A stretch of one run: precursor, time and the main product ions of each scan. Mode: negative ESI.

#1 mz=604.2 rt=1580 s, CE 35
374.4:39 470.3:36 471.4:64 472.2:41 488.3:349 489.3:999 560.4:34 569.3:45 570.3:70 587.3:123

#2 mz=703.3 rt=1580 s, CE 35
473.2:33 505.4:32 512.3:111 517.2:32 530.4:559 556.1:51 574.4:999 575.4:37 641.0:32 656.6:38 659.3:390 685.2:129

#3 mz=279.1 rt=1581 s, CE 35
124.9:638 164.0:148 179.1:127 187.1:258 188.0:145 189.2:156 207.1:168 219.0:131 233.1:401 235.1:999 247.1:158 249.2:137 251.2:411 261.0:225

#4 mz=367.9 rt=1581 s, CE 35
128.0:39 241.8:999 284.1:53 308.0:35 324.5:42 350.2:62

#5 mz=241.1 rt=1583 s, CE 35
108.0:44 125.0:999 126.1:125 127.0:60 150.4:65 151.1:524 169.0:32 181.1:71 198.0:144

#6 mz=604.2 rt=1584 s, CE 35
374.3:68 470.3:81 471.2:78 472.3:72 488.3:433 489.3:999 551.3:41 558.6:44 570.2:68 586.4:85 587.4:119

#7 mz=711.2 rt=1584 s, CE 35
325.2:200 339.4:157 441.1:317 463.3:98 471.5:164 500.8:311 529.0:138 620.8:76 664.7:999 665.3:295 676.7:127 693.3:60

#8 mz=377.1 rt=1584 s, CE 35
133.0:35 142.9:65 160.9:459 164.1:59 221.2:147 263.0:136 280.4:80 287.0:80 305.1:62 331.1:999 333.4:48 339.3:30 341.2:405 359.2:84

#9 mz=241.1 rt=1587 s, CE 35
108.6:53 125.0:999 125.9:56 150.4:30 151.0:646 168.0:76 198.0:245 213.0:56 223.0:127

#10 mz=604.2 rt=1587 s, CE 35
470.5:43 471.4:83 488.4:309 489.3:999 569.3:46 570.4:33 586.0:69 587.3:140

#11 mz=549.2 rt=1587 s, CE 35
161.0:48 225.2:48 278.0:38 307.2:135 369.2:64 382.6:31 387.1:318 417.7:45 435.0:60 480.8:45 493.3:38 501.1:59 502.9:999 503.5:328

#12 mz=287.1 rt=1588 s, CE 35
241.1:999 251.0:37 269.1:47

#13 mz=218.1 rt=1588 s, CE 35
71.0:32 88.0:999 146.1:197 174.0:37

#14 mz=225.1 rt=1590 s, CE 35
179.0:999 181.0:135 207.0:46

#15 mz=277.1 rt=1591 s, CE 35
96.8:134 125.0:469 150.7:175 162.9:150 171.3:168 174.8:147 187.1:116 205.0:170 217.1:333 219.1:137 230.9:914 233.1:999 241.1:393 259.1:536

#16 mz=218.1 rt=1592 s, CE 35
87.9:999 146.1:109

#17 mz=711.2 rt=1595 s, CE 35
258.0:106 509.9:65 531.3:176 545.7:90 583.0:88 596.1:89 628.7:89 640.0:92 664.9:999 666.2:167 674.8:108 692.4:91 693.2:139

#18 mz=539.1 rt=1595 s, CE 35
161.1:233 286.9:150 383.1:273 409.5:142 413.5:188 425.1:133 431.1:115 443.3:259 448.9:455 485.0:218 493.1:223 503.3:999 508.8:139 521.1:321

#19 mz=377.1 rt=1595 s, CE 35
143.1:137 161.0:519 179.1:652 221.0:138 291.3:186 304.8:187 309.2:352 329.2:302 331.2:819 333.0:212 334.1:167 335.4:212 341.2:999 359.1:201

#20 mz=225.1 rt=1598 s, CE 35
178.9:999 181.0:154 205.0:42 207.1:74

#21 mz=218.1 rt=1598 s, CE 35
87.9:999 146.1:92

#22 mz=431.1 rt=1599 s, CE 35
161.1:296 179.0:395 251.1:430 295.1:417 305.1:999 311.0:183 312.1:164 313.2:380 341.0:246 368.3:178 385.0:474 386.4:169 387.1:216 412.9:542

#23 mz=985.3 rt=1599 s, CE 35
804.6:504 901.0:999 939.4:318 942.1:234 948.9:112 966.8:186 969.5:540

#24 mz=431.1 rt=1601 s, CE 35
143.0:142 179.0:523 258.2:138 283.1:120 305.2:999 340.9:125 363.1:147 373.3:79 384.9:274 385.7:110 393.4:82 400.9:98 411.0:388 413.1:167

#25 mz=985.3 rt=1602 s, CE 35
822.5:378 903.0:636 941.3:469 967.5:999

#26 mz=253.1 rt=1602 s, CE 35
88.9:168 96.8:139 113.1:137 115.1:91 143.0:67 155.4:72 161.0:274 163.0:91 181.0:238 207.1:999 209.0:503 217.2:56 225.1:66 234.9:290

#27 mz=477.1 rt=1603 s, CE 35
219.2:78 251.1:71 290.0:102 297.3:312 305.2:222 315.4:88 350.9:82 359.3:431 408.9:119 416.9:104 431.1:999 433.1:93 440.5:84 442.2:191

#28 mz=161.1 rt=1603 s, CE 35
58.9:64 73.0:352 82.8:123 85.0:158 87.0:95 88.8:700 97.0:641 101.1:502 112.9:384 114.9:195 128.8:137 130.9:999 132.9:349 142.9:297

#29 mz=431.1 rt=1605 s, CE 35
161.0:273 177.1:92 179.1:642 251.1:401 256.1:71 268.8:66 284.6:96 305.0:999 311.1:93 341.0:108 363.2:157 384.9:284 410.8:63 413.2:189

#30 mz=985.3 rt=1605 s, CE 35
669.7:999 716.9:513 805.4:773 819.9:241 940.9:594 954.7:469 966.1:886

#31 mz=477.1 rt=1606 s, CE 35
185.9:37 286.4:124 289.8:71 305.0:196 348.5:57 357.1:78 379.3:54 401.4:98 417.2:125 430.8:999 433.2:313 441.7:196 447.1:107 458.9:357

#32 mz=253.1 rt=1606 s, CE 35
113.1:71 114.8:95 123.9:84 125.0:68 143.1:83 160.9:74 178.9:166 180.9:72 195.1:69 207.0:999 209.2:108 221.1:74 225.1:79 235.0:176

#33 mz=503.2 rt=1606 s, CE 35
201.4:178 287.2:439 341.1:198 394.7:295 416.0:261 431.2:523 435.1:572 446.1:405 456.9:410 457.9:556 466.6:353 467.5:785 482.3:187 494.5:999

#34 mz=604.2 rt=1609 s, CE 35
213.0:32 372.3:83 470.3:83 472.3:33 488.4:563 489.4:999 490.3:42 526.3:47 559.9:68 560.6:47 569.3:45 570.2:78 586.0:216 587.2:154

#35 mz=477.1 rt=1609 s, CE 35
289.2:38 305.2:398 315.9:46 326.8:91 387.2:184 392.7:119 419.1:31 430.9:999 433.0:70 433.8:98 441.3:46 459.1:58 460.3:44

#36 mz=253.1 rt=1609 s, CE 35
88.9:150 113.2:104 115.1:92 118.9:123 143.0:50 161.0:339 162.7:105 179.2:54 181.1:85 207.2:999 208.9:369 210.0:79 233.0:101 235.1:248

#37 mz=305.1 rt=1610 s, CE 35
100.8:394 112.8:700 125.0:599 142.9:470 161.1:411 201.1:291 209.0:999 214.8:316 259.1:500 261.1:339 268.0:281 269.0:413 274.9:543 287.2:949

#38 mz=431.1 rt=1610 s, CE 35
161.2:999 162.9:215 179.0:154 252.4:822 267.0:270 305.3:201 306.2:511 316.4:143 317.4:264 324.2:135 327.9:253 342.6:208 387.9:632 396.3:128

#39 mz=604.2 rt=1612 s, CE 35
374.2:66 470.5:41 471.2:48 472.2:47 488.3:336 489.2:999 543.5:33 560.3:45 569.3:46 586.0:157 587.4:57

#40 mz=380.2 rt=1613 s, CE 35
146.1:338 242.1:33 262.9:88 284.2:52 290.2:207 308.1:999 336.1:79 362.2:842 363.1:35

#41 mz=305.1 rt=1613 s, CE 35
113.0:946 119.0:711 125.0:424 142.9:523 161.1:439 209.1:579 225.9:298 231.1:384 235.2:307 259.2:393 261.0:472 268.9:996 275.1:625 287.1:999

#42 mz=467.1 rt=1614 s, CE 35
179.0:64 233.0:46 305.1:111 307.3:32 329.0:46 340.9:93 382.5:43 395.3:92 410.6:51 421.0:51 423.2:70 430.5:51 431.1:999 449.2:83

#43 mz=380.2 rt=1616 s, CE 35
146.0:576 178.1:40 200.1:61 218.1:97 263.1:57 288.9:46 290.2:125 308.2:999 309.0:54 336.1:56 362.3:849

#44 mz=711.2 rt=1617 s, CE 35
369.0:435 505.5:715 538.9:172 595.2:453 606.7:259 653.2:636 662.9:668 664.8:565 667.0:371 674.6:241 690.9:645 692.6:999

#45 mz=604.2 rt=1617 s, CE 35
344.2:48 372.1:32 375.4:38 464.2:48 470.2:52 471.2:102 472.2:34 488.4:431 489.3:999 490.4:37 569.2:38 570.4:65 586.2:53 587.2:158

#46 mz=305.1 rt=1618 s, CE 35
100.8:410 113.0:970 118.8:152 124.8:170 127.0:213 130.8:193 143.0:746 161.0:317 209.0:999 227.0:269 259.0:855 261.1:214 268.9:714 287.0:708

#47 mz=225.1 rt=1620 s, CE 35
165.0:36 178.9:999 181.0:236 207.0:96

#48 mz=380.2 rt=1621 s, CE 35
146.1:504 200.2:38 218.3:58 263.2:45 290.0:127 308.2:751 334.1:46 336.4:63 344.2:38 362.2:999

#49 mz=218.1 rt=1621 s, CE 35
87.9:999 145.9:107

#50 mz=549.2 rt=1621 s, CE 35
167.1:48 186.8:51 231.0:68 275.5:57 341.0:75 368.9:128 375.1:56 383.9:80 435.1:48 473.2:105 484.6:77 501.2:92 503.1:999 531.0:123

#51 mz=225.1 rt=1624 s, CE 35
165.0:59 178.9:999 181.1:204 204.9:34 207.1:61

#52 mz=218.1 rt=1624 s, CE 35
88.0:999 146.1:105 199.7:31

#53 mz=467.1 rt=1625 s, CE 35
178.9:80 251.0:223 305.1:544 320.1:33 341.1:59 399.3:31 420.7:111 421.5:45 423.1:74 431.1:999 448.8:117 450.0:58

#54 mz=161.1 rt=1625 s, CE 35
58.9:140 70.9:98 73.0:208 82.9:217 84.8:259 86.7:103 88.8:716 97.0:482 112.9:452 124.9:124 129.0:572 131.0:999 133.0:252 142.9:423

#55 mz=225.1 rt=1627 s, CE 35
179.0:999 181.1:286 205.1:54 206.9:53

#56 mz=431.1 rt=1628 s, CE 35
179.0:368 251.2:856 277.0:111 303.1:137 305.1:999 311.2:217 340.5:205 355.3:119 370.8:116 383.3:147 385.1:260 401.1:139 411.2:255 412.9:378

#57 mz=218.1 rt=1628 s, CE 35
88.0:999 145.9:115 199.9:37

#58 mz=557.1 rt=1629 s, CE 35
178.9:311 259.0:477 261.2:163 287.0:164 305.1:809 377.2:999 395.1:417 413.5:144 424.2:199 481.5:192 513.1:164 521.2:178 526.2:326 533.8:265

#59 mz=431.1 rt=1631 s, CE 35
153.2:278 179.2:744 251.1:699 266.9:90 276.3:100 305.1:108 313.1:144 387.3:999 395.1:581 413.3:557

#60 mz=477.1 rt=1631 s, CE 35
305.2:116 314.4:94 337.1:30 403.5:43 405.9:66 408.7:55 413.3:51 423.5:57 429.1:43 431.1:999 433.1:63 433.9:58 458.8:74 468.0:51

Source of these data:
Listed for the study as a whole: food metagenome, blank sample
Acquired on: LTQ-FT (Thermo Fisher Scientific)
Sample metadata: food: Bread; organism: food metagenome
Project: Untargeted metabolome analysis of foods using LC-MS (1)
